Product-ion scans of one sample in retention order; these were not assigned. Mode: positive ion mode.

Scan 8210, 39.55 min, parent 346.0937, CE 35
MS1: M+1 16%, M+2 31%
277.945 100

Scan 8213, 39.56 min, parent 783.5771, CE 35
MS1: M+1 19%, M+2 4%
443.861 7
502.318 100
503.326 38
504.706 7
505.812 14
520.422 80
521.536 22
621.539 9
644.898 8
693.006 9
713.157 12

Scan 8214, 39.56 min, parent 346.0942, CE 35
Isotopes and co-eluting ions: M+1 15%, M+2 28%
277.918 100

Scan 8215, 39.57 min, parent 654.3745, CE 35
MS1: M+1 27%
285.245 74
455.672 5
456.750 100
492.060 7

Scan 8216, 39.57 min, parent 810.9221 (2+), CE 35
666.057 14
680.012 49
680.915 6
722.498 16
727.656 5
736.560 100
737.396 11
788.108 18
793.388 5
994.544 4
1065.390 9
1164.507 18
1165.502 13
1221.485 5
1222.547 5

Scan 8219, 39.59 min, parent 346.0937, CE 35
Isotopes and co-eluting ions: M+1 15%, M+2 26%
278.044 100

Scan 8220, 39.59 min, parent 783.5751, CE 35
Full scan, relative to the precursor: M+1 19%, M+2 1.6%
403.946 6
446.173 8
502.434 68
503.396 100
505.205 5
519.937 90
520.848 29
521.552 57
558.568 13
571.234 6
600.299 16
608.419 10
629.361 9
640.206 6
645.223 14
721.697 4
765.414 20

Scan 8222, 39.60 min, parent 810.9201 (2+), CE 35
665.994 11
680.054 53
681.009 5
722.563 13
727.734 6
736.542 100
737.391 11
787.743 9
788.446 8
793.145 8
793.996 6
801.694 4
994.481 4
1065.449 6
1066.437 4
1164.495 19
1165.584 9
1221.466 8

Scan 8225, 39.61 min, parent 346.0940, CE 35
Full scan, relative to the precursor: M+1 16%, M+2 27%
277.935 100

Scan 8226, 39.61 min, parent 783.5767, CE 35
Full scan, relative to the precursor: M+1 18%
297.279 18
304.980 11
478.438 9
502.176 100
503.275 71
520.443 31
521.338 67
599.758 27
621.709 11
642.523 14
671.935 5
767.908 8

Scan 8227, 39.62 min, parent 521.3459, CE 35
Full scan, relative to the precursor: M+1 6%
184.086 41
185.172 6
502.320 32
503.383 100

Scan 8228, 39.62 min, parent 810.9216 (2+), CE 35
666.063 14
680.074 53
680.950 4
722.675 17
727.700 7
736.569 100
737.420 13
788.091 18
793.073 9
994.424 4
1065.448 8
1164.505 18
1165.487 9
1221.511 10
1222.612 4

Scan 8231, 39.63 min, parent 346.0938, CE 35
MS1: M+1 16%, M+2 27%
277.983 100

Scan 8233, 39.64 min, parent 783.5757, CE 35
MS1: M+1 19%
336.681 13
443.313 13
502.422 100
503.285 29
506.047 30
520.329 13
521.314 42
600.686 15
763.069 4

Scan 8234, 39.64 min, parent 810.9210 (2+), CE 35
308.305 6
456.405 4
666.101 27
679.818 58
680.486 54
722.640 24
728.052 7
736.303 100
736.972 99
788.105 40
789.075 6
792.691 4
793.590 13
801.769 6
994.553 6
1065.457 14
1066.552 8
1164.509 30
1165.522 21
1221.528 16
1222.558 10

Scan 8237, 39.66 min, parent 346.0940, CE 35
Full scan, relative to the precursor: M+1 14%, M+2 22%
278.035 100

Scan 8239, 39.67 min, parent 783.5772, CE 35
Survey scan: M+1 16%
431.102 11
443.385 7
447.333 14
502.247 100
503.315 55
521.449 52
598.460 8
600.763 19
606.635 15
612.220 12
621.044 5
704.422 7
723.435 4
737.578 7
766.801 44

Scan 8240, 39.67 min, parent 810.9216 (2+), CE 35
665.838 8
666.528 8
680.039 55
680.841 5
722.633 16
727.673 6
736.560 100
737.510 9
788.082 20
793.243 6
1065.451 7
1066.500 5
1164.541 18
1165.588 10
1221.503 7
1222.555 5

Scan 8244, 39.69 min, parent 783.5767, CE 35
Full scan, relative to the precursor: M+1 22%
249.165 7
380.168 16
385.056 29
502.246 61
503.296 85
520.037 48
521.343 100
522.102 6
553.802 38
600.641 9
618.249 7
619.196 7
620.315 12
621.235 12
631.038 9
672.311 5
694.711 12
727.418 10
754.293 35
761.532 7
764.001 14
765.619 6

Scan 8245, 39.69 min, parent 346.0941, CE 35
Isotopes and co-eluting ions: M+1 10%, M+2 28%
277.950 100

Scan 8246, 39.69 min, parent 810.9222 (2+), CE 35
308.175 4
665.733 6
666.346 6
680.054 50
680.922 6
722.679 12
727.724 5
736.538 100
737.407 16
787.785 12
788.491 7
793.143 10
793.999 6
801.791 4
994.521 4
1065.366 6
1164.494 19
1165.556 14
1221.499 10
1222.439 4

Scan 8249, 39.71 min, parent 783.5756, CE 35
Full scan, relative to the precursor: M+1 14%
502.221 42
503.463 100
504.301 19
514.047 15
520.247 73
521.480 66
543.333 12
557.244 12
624.604 8
660.702 6
694.681 20
701.959 23
723.489 9
724.323 6
765.613 20

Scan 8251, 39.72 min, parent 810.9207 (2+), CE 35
665.834 7
666.493 7
680.086 44
680.940 4
722.626 12
727.712 5
736.571 100
737.483 8
788.139 18
793.282 8
1065.425 8
1164.534 20
1165.497 9
1221.488 6
1222.496 5

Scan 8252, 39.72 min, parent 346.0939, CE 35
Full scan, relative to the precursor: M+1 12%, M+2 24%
278.021 100

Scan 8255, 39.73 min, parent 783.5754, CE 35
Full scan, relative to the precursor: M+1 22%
464.773 12
467.559 10
502.432 100
503.344 93
505.954 16
520.409 39
521.381 42
563.301 4
571.639 7
573.091 4
575.018 4
599.512 6
600.334 15
656.573 13
702.117 29
708.192 36
737.077 9
747.926 8

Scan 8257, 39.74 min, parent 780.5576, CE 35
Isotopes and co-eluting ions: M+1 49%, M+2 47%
247.032 6
324.352 18
387.151 7
431.058 16
444.134 26
454.307 13
463.293 6
500.485 100
502.366 50
520.370 68
523.112 8
575.722 6
597.478 44
618.339 18
633.184 19
680.486 12
681.305 11
692.429 4
697.274 29
750.193 13
762.612 19

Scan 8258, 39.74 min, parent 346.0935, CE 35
278.018 100
331.177 5

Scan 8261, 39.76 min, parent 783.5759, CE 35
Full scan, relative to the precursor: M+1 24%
301.078 17
316.294 9
361.256 7
372.338 6
465.400 21
502.425 97
503.540 100
520.607 25
521.420 39
553.476 6
598.703 7
599.587 7
600.595 4
642.468 5
681.196 6
715.249 7
755.480 4

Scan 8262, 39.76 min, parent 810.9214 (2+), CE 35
665.877 10
666.580 7
680.055 49
680.945 7
722.601 15
727.851 6
736.575 100
737.418 11
787.853 12
788.535 11
793.199 7
994.473 4
1065.369 6
1164.477 17
1165.531 10
1221.463 6

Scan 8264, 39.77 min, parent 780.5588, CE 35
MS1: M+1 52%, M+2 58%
285.182 7
331.170 18
364.910 19
379.208 13
468.411 13
472.323 14
493.346 8
500.377 70
502.334 100
518.263 9
520.281 39
535.274 10
542.797 21
553.417 24
583.423 14
597.488 20
689.904 30
697.469 26
727.378 8
762.243 24

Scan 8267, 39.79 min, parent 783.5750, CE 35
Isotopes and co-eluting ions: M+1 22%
282.830 10
443.403 4
460.562 6
466.387 8
488.369 11
502.450 100
503.412 45
520.187 52
521.214 55
551.977 10
553.608 28
572.404 9
600.675 15
603.724 19
628.112 11
669.470 12
698.367 5
701.096 5

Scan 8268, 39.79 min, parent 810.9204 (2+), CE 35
665.810 9
666.476 7
679.805 31
680.457 29
722.341 8
723.046 7
736.558 100
737.438 8
788.106 18
793.183 7
994.459 4
1065.417 8
1066.539 4
1164.493 17
1165.534 11
1221.469 7

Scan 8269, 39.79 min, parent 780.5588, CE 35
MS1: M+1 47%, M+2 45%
361.349 36
394.089 15
472.426 18
485.944 8
500.314 100
501.749 55
502.427 57
514.153 8
518.328 33
520.243 34
576.425 20
583.042 29
595.841 15
597.472 19
618.372 6
652.276 30
697.479 38
698.571 18
722.128 18
742.286 16
743.652 9

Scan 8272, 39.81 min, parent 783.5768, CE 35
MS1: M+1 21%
501.283 6
502.519 94
503.454 100
520.215 93
521.385 85
522.186 59
598.541 19
600.289 10
634.197 99
740.426 30
766.628 30

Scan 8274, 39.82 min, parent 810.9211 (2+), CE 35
666.061 17
679.999 78
680.868 5
722.670 20
727.794 9
736.272 100
736.894 70
737.525 13
788.044 29
793.180 8
793.898 7
994.477 8
1065.507 13
1066.494 6
1164.523 28
1165.548 16
1221.518 11
1222.587 6

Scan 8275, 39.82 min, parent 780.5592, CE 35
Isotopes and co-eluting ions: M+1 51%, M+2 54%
371.163 17
396.345 13
413.711 18
455.418 44
468.228 17
469.846 11
491.857 27
500.162 90
502.478 100
504.903 31
518.129 57
520.240 66
551.580 9
569.447 12
595.684 9
618.307 20
708.164 9
721.238 34
741.744 19
745.620 15
761.784 67
762.608 34

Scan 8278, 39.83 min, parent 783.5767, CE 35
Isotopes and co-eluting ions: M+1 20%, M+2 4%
335.033 12
419.162 23
453.479 14
479.205 42
502.506 61
503.310 100
504.443 39
520.641 77
597.659 25
600.560 80
665.661 58
683.366 7
711.536 15
747.634 22

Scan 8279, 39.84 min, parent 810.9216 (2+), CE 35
456.282 5
538.178 6
666.066 22
679.791 55
680.480 49
722.557 24
727.598 7
728.351 4
736.294 100
736.972 98
788.058 38
788.932 6
793.217 16
801.539 5
994.470 8
995.425 4
1065.434 15
1066.506 8
1164.504 34
1165.545 18
1221.500 11
1222.494 8

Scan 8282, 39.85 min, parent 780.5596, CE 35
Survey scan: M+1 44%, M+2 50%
326.307 19
334.933 6
487.459 17
498.319 16
500.392 55
502.042 100
518.337 39
520.205 83
527.316 8
556.133 11
559.391 6
583.189 7
597.404 13
614.612 21
620.413 11
697.363 25
721.445 44
745.452 6
762.016 29
763.258 45
764.424 8

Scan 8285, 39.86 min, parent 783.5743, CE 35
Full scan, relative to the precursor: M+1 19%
327.367 12
359.042 12
444.213 6
463.727 11
502.332 78
503.356 53
520.218 100
521.238 56
558.994 75
572.729 13
599.481 58
600.556 11
608.525 21
671.529 35
685.377 22
733.364 6
765.496 6

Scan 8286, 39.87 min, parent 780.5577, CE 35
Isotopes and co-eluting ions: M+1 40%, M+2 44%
379.272 21
464.279 7
470.509 13
500.460 100
502.473 53
518.478 7
520.486 54
531.161 7
569.461 7
679.155 15
693.326 11
697.523 8
719.698 15
720.367 12
734.758 14
759.208 12
761.938 4
762.679 19

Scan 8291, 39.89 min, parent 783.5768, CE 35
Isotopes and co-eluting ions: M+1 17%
432.974 12
464.856 7
502.293 100
503.229 79
520.267 37
521.490 18
581.526 8
600.315 11
605.013 8
611.480 9
760.319 21
764.812 7

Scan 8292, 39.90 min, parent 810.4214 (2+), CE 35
666.107 11
680.079 53
680.883 7
722.586 14
728.110 4
736.611 100
737.479 14
788.097 21
788.999 5
793.192 10
1065.418 8
1164.492 16
1165.486 10
1221.404 8
1222.592 4

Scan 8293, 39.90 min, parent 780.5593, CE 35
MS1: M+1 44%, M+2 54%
327.061 13
425.068 17
492.160 36
500.419 100
502.307 80
518.579 32
520.459 77
526.619 26
537.780 16
549.628 24
566.876 8
580.820 10
582.436 20
597.916 10
618.604 27
646.634 26
680.257 24
697.411 33
736.222 18
760.412 13
762.273 46
763.568 23

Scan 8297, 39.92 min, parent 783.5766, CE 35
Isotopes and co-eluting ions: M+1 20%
330.122 13
479.532 12
502.321 100
503.377 18
520.270 27
521.129 10
521.729 17
599.625 7
600.516 11
621.736 11
630.127 9
645.343 7
652.746 26
701.845 9
703.368 13
722.359 7
739.275 4
766.061 32

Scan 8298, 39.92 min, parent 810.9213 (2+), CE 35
665.806 11
666.482 5
680.044 51
680.919 7
722.367 9
723.138 7
727.703 5
736.552 100
737.381 11
788.180 23
793.196 9
1065.419 8
1066.436 5
1164.534 18
1165.524 9
1221.491 7
1222.580 5

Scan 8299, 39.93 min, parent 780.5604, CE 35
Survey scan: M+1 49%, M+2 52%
273.115 12
362.407 10
379.120 24
436.185 26
440.811 8
486.298 14
500.315 87
501.609 7
502.451 41
518.357 25
520.421 100
532.216 26
558.703 24
586.533 34
608.207 22
618.289 29
668.706 19
686.167 19
721.479 9
756.093 48
762.364 27
763.601 42

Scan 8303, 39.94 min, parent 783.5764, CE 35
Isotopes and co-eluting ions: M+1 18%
464.439 8
465.424 8
502.388 47
503.475 100
520.466 87
521.432 49
621.280 13
671.538 7
685.334 17
697.094 4

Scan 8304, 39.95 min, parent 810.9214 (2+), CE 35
665.823 7
666.632 8
679.830 27
680.449 28
722.602 13
736.550 100
737.371 10
788.068 20
788.973 4
793.119 7
793.959 4
994.477 4
1065.402 10
1066.557 4
1164.549 16
1165.506 10
1221.416 5
1222.417 4

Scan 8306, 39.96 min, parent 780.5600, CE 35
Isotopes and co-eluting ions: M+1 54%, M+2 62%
289.881 10
291.091 12
335.286 7
455.525 7
481.655 9
500.443 98
501.484 36
502.296 100
503.289 16
518.262 12
520.284 69
523.198 10
597.388 22
618.551 33
656.855 6
671.354 21
686.408 11
697.624 29
762.601 37
763.474 11

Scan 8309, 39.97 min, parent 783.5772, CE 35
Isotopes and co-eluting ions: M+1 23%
335.652 8
419.168 7
436.284 15
443.266 7
499.279 6
502.352 100
503.189 46
520.306 12
521.243 22
575.718 8
599.571 8
621.258 8
629.119 4
651.675 6
719.350 5
764.553 7

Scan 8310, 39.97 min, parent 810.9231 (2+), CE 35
308.243 4
665.998 20
679.799 52
680.465 45
722.594 24
727.771 7
736.321 100
736.954 97
788.045 30
788.971 5
792.953 7
793.582 12
994.443 6
1065.394 16
1066.395 7
1164.484 29
1165.449 15
1221.469 11
1222.560 7

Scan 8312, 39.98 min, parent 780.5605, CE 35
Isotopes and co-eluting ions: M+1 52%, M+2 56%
329.262 13
462.405 10
500.323 32
502.488 100
515.534 14
518.418 9
520.322 58
541.179 30
552.264 23
564.255 14
589.585 8
594.291 8
616.031 13
618.533 14
619.791 6
622.628 6
625.499 12
695.994 8
697.432 20
722.182 11
759.216 7
763.542 8

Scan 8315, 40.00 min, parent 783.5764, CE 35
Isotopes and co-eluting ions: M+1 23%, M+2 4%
319.380 5
502.320 100
503.427 76
520.318 93
521.513 83
523.484 22
537.462 29
541.726 49
567.101 21
600.744 8
653.288 10
668.809 9
693.177 56
773.905 9

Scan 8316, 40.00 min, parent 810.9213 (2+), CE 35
666.049 26
679.874 58
680.643 36
722.400 13
723.029 14
727.367 5
728.118 7
736.309 100
737.063 86
787.904 18
788.509 22
792.792 5
793.465 11
994.486 7
1065.405 16
1066.497 6
1164.520 30
1165.489 17
1221.508 14
1222.525 6

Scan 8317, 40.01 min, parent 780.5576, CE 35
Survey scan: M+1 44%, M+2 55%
325.198 6
406.020 17
408.123 11
427.826 9
443.473 7
500.377 70
502.386 86
518.100 44
520.375 100
529.412 12
547.446 14
582.474 8
618.545 39
638.427 22
639.975 32
641.140 32
671.622 9
680.652 9
690.654 13
697.451 74
762.474 48
763.326 12

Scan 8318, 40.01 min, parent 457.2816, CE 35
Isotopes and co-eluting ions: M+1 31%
187.137 19
261.218 73
281.185 16
285.162 54
303.224 28
308.323 46
316.173 31
330.324 18
336.013 26
346.265 35
359.388 19
360.066 20
363.338 17
364.393 28
369.219 100
376.011 26
414.877 53
416.094 33
429.443 23
439.301 31
440.263 26
447.479 30

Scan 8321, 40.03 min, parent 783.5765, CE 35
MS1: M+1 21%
413.197 4
502.369 86
503.382 100
520.301 63
521.600 56
574.129 8
585.201 12
599.614 11
600.349 28
621.745 8
653.025 13
685.698 5
715.933 8

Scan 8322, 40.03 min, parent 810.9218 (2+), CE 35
666.062 14
680.060 55
722.660 13
736.541 100
737.379 10
788.026 16
793.148 7
994.397 4
1065.405 8
1164.523 20
1165.593 9
1221.493 7
1222.544 4

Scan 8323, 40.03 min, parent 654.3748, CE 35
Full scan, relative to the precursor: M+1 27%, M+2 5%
285.231 92
456.208 21
456.862 100
492.040 8

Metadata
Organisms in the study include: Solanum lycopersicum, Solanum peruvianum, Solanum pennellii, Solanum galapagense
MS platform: LTQ-FT (Thermo Fisher Scientific)
Run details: tissue: fruit; cultivar: LA0716; organism: Solanum pennellii
Study: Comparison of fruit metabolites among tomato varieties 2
